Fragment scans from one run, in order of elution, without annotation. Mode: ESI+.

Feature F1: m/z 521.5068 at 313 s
113.056 (21), 335.825 (29), 375.836 (27), 423.868 (29), 426.835 (28), 438.307 (26), 451.506 (27), 498.493 (100), 507.503 (83), 516.490 (24)

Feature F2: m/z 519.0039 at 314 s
250.910 (15), 399.190 (15), 404.993 (19), 433.879 (15), 453.939 (21), 489.301 (17), 498.496 (49), 507.497 (100), 507.988 (15), 508.510 (18)

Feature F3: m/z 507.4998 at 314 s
229.917 (58), 320.918 (97), 339.231 (58), 342.199 (57), 400.367 (61), 409.406 (79), 451.492 (66), 481.335 (83), 483.937 (75), 498.492 (100)

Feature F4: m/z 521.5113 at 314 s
252.876 (32), 362.346 (28), 365.441 (30), 484.352 (26), 498.503 (53), 499.982 (28), 504.785 (28), 507.496 (100), 507.984 (40), 509.496 (25)

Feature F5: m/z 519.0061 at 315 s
95.015 (13), 322.938 (13), 431.948 (14), 446.835 (12), 451.950 (12), 460.492 (10), 498.491 (61), 507.496 (100), 507.996 (13), 516.505 (12)

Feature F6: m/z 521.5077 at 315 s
247.937 (19), 254.883 (22), 302.870 (21), 321.925 (19), 369.038 (20), 377.447 (20), 498.488 (100), 507.503 (60), 509.580 (19), 516.504 (24)

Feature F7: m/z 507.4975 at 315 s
227.886 (21), 256.965 (22), 343.353 (23), 347.897 (23), 372.374 (22), 432.196 (19), 451.491 (19), 498.498 (63), 498.997 (29), 507.500 (100)

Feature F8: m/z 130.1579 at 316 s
110.954 (6), 130.159 (100)

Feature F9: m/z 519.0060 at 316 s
387.337 (15), 442.488 (16), 498.496 (40), 498.990 (15), 507.502 (100), 508.007 (32), 508.504 (21), 509.999 (40), 511.038 (17), 519.006 (24)

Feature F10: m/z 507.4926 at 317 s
247.018 (19), 302.983 (18), 328.999 (17), 462.982 (23), 489.512 (16), 490.002 (21), 498.491 (34), 503.358 (18), 505.242 (18), 507.499 (100)

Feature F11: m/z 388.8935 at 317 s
263.886 (31), 281.881 (29), 363.871 (31), 370.877 (35), 370.934 (28), 372.884 (32), 377.871 (31), 386.882 (35), 387.270 (48), 388.892 (100)

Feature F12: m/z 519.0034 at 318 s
399.208 (13), 498.490 (50), 498.577 (14), 507.496 (100), 507.594 (13), 508.007 (20), 508.500 (12), 510.007 (18), 510.861 (12), 519.005 (13)

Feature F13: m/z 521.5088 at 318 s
403.224 (18), 409.266 (14), 451.507 (17), 474.819 (21), 475.815 (14), 484.908 (14), 498.492 (45), 507.495 (100), 510.485 (15), 511.007 (16)

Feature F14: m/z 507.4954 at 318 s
220.880 (18), 370.876 (24), 395.487 (17), 414.342 (20), 436.319 (24), 451.985 (26), 464.882 (20), 489.475 (21), 498.491 (88), 507.501 (100)

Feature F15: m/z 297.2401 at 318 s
161.022 (54), 197.152 (48), 205.938 (33), 225.169 (26), 226.876 (44), 251.187 (29), 257.251 (32), 270.924 (100), 279.173 (79), 295.240 (33)

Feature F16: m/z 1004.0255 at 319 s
84.096 (27), 195.010 (32), 303.122 (20), 534.942 (38), 571.803 (25), 809.776 (23), 827.487 (19), 873.097 (29), 943.996 (100), 944.966 (25)

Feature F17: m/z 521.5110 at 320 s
305.854 (22), 336.894 (23), 376.387 (25), 392.850 (25), 453.952 (24), 481.012 (28), 498.496 (84), 507.495 (100), 507.992 (67), 510.015 (24)

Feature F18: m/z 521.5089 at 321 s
153.016 (25), 302.870 (22), 404.343 (21), 453.940 (28), 480.487 (26), 498.485 (45), 498.995 (26), 501.336 (22), 507.499 (100), 508.018 (41)

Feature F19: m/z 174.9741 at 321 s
132.040 (25), 138.961 (100), 156.959 (34), 157.971 (10), 170.992 (29)

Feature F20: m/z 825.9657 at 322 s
263.919 (11), 369.259 (9), 399.866 (10), 461.793 (10), 469.917 (10), 575.315 (9), 581.929 (12), 601.258 (13), 781.001 (10), 825.975 (100)

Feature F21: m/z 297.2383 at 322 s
160.137 (52), 217.105 (61), 221.193 (79), 222.930 (75), 231.894 (83), 260.920 (100), 272.894 (89), 275.161 (88), 295.156 (62), 295.242 (85)

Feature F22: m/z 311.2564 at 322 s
85.099 (41), 97.100 (18), 178.125 (19), 232.932 (22), 253.922 (29), 264.969 (22), 273.891 (24), 277.208 (25), 309.178 (23), 311.255 (100)

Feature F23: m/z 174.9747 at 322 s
128.945 (29), 152.985 (22), 156.969 (21), 174.974 (100)

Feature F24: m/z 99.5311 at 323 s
90.527 (28), 97.027 (29), 99.532 (100)

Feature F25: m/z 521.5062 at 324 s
283.893 (9), 320.934 (8), 387.839 (10), 399.836 (12), 408.854 (12), 498.489 (20), 507.497 (100), 507.999 (15), 508.050 (9), 519.512 (8)

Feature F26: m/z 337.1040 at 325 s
101.060 (71), 125.021 (67), 149.013 (65), 159.115 (72), 227.130 (100), 235.046 (51), 258.894 (50), 270.938 (93), 308.081 (51), 317.195 (47)

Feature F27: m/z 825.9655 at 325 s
434.282 (10), 462.761 (10), 466.345 (11), 470.926 (10), 523.889 (11), 625.557 (11), 693.935 (12), 773.680 (10), 774.879 (13), 825.961 (100)

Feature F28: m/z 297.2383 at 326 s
184.879 (12), 194.877 (4), 220.146 (8), 254.911 (14), 268.883 (15), 270.930 (13), 277.898 (14), 278.900 (10), 279.226 (16), 297.243 (100)

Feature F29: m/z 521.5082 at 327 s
368.984 (16), 388.878 (14), 394.960 (14), 408.855 (12), 498.492 (66), 499.003 (15), 500.083 (16), 500.880 (14), 507.494 (100), 507.994 (22)

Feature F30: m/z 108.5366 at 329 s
90.929 (24), 97.031 (100), 100.035 (91)

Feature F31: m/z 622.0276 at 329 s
136.077 (6), 228.911 (6), 272.933 (6), 274.933 (6), 332.939 (7), 335.948 (9), 349.964 (7), 393.987 (7), 540.003 (16), 622.027 (100)

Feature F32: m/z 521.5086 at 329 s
296.215 (36), 377.850 (37), 395.480 (30), 451.496 (54), 453.953 (33), 489.007 (27), 498.500 (100), 507.501 (100), 509.518 (29), 516.513 (27)

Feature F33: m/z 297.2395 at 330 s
83.099 (22), 95.086 (20), 149.099 (25), 266.998 (24), 278.948 (27), 279.134 (16), 280.993 (23), 281.046 (22), 291.047 (19), 297.239 (100)

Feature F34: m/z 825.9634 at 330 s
254.962 (20), 342.148 (20), 468.863 (16), 579.162 (16), 585.762 (19), 597.747 (18), 599.740 (17), 634.757 (17), 720.277 (15), 825.973 (100)

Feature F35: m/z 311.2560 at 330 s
85.104 (30), 156.043 (25), 173.089 (24), 227.155 (23), 257.070 (26), 274.107 (31), 286.103 (23), 290.884 (25), 309.207 (22), 311.258 (100)

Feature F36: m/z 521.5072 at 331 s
95.008 (25), 337.869 (25), 347.876 (32), 385.800 (33), 395.982 (29), 451.507 (27), 498.488 (86), 507.496 (100), 508.014 (41), 518.545 (26)

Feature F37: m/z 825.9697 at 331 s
264.892 (11), 282.997 (10), 294.902 (13), 376.444 (14), 447.931 (10), 565.037 (11), 652.731 (12), 655.216 (14), 716.668 (11), 825.970 (100)

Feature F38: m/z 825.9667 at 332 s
262.896 (15), 337.895 (22), 433.263 (17), 581.920 (38), 582.918 (28), 583.756 (13), 680.864 (13), 697.024 (12), 779.807 (14), 825.962 (100)

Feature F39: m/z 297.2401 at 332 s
234.899 (17), 237.213 (11), 252.902 (13), 280.088 (16), 280.184 (13), 281.194 (9), 288.098 (22), 295.198 (18), 295.285 (13), 297.237 (100)

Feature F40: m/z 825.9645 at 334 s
243.905 (11), 335.892 (9), 495.250 (9), 513.742 (10), 562.931 (11), 648.231 (12), 689.984 (9), 693.949 (22), 696.733 (12), 825.969 (100)

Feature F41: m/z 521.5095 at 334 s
296.811 (33), 349.978 (32), 387.077 (37), 407.358 (32), 442.490 (34), 454.926 (31), 482.468 (37), 498.486 (74), 507.501 (100), 508.004 (45)

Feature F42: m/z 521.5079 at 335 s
135.999 (8), 465.817 (8), 498.498 (56), 507.499 (100), 507.994 (29), 508.995 (8), 510.007 (10), 514.988 (8), 516.503 (16), 519.004 (17)

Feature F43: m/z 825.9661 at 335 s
236.960 (9), 246.944 (11), 362.872 (10), 530.211 (15), 553.775 (12), 583.942 (10), 642.977 (10), 677.961 (9), 696.978 (10), 825.971 (100)

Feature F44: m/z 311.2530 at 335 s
85.099 (21), 129.156 (26), 213.200 (15), 258.936 (36), 265.197 (24), 268.300 (30), 287.053 (18), 293.188 (26), 309.193 (29), 311.256 (100)

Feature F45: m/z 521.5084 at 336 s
185.946 (12), 260.953 (10), 358.853 (12), 410.001 (10), 424.930 (11), 484.300 (10), 498.488 (60), 498.996 (18), 507.498 (100), 516.505 (21)

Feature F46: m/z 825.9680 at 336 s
337.886 (22), 391.013 (22), 412.955 (22), 559.422 (25), 609.234 (22), 631.780 (25), 679.222 (23), 724.708 (24), 769.976 (25), 825.965 (100)

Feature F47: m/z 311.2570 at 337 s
155.169 (69), 197.220 (100), 217.135 (30), 247.079 (71), 253.283 (66), 269.023 (49), 275.153 (11), 291.201 (50), 300.901 (67)

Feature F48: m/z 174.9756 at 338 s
146.965 (88), 157.029 (100)

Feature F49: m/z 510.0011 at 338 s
227.930 (19), 393.847 (21), 438.861 (15), 452.794 (17), 480.473 (18), 489.501 (15), 498.494 (40), 499.002 (19), 507.498 (100), 508.012 (34)

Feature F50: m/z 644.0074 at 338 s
261.876 (26), 414.767 (22), 432.319 (29), 494.134 (21), 504.912 (26), 557.732 (20), 561.256 (35), 570.762 (23), 612.120 (22), 644.012 (100)

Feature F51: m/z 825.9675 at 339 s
266.885 (18), 326.318 (17), 442.371 (20), 550.314 (21), 558.724 (21), 581.956 (17), 611.458 (19), 695.976 (21), 717.731 (18), 825.965 (100)

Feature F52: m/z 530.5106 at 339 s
232.847 (31), 236.950 (29), 378.865 (32), 412.766 (26), 415.918 (39), 434.070 (27), 452.933 (27), 461.984 (29), 498.494 (100), 507.489 (99)

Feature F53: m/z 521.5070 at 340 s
95.010 (22), 277.855 (24), 401.333 (36), 433.919 (25), 498.493 (100), 498.992 (25), 507.498 (84), 507.995 (60), 511.690 (21), 519.508 (26)

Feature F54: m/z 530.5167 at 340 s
346.856 (19), 380.845 (23), 395.988 (18), 397.267 (17), 466.885 (17), 474.825 (21), 498.483 (20), 507.495 (100), 507.992 (25), 519.501 (22)

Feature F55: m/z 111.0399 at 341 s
74.976 (55), 88.023 (72), 90.947 (71), 99.012 (100)

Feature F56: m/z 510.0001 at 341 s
284.851 (23), 312.966 (25), 314.874 (20), 361.822 (22), 468.836 (20), 491.833 (23), 498.491 (61), 499.518 (23), 507.501 (100), 507.993 (43)

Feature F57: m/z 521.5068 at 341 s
366.896 (17), 453.009 (17), 465.477 (18), 481.227 (18), 489.296 (17), 489.325 (20), 498.496 (39), 499.486 (19), 500.171 (17), 507.499 (100)

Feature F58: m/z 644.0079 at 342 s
151.094 (57), 241.011 (100), 393.324 (65), 435.839 (51), 461.752 (54), 505.712 (76), 514.828 (54), 553.967 (82), 584.954 (45), 626.525 (65)

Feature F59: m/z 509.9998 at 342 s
451.492 (8), 480.430 (6), 480.474 (6), 495.459 (7), 498.494 (22), 498.991 (17), 500.500 (11), 507.503 (100), 508.000 (22), 508.499 (10)

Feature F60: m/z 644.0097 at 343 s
282.329 (17), 290.903 (20), 354.854 (12), 419.858 (13), 449.305 (12), 481.883 (15), 598.735 (25), 608.733 (13), 625.081 (14), 644.009 (100)

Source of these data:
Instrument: maXis
Preparation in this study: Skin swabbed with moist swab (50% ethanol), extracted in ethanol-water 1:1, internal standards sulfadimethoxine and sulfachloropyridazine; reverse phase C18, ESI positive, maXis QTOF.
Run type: pooled QC
Method: C18 reverse phase, ESI positive, maXis
Study: Shiseido skin samples
Tags: skin, beauty products
MassIVE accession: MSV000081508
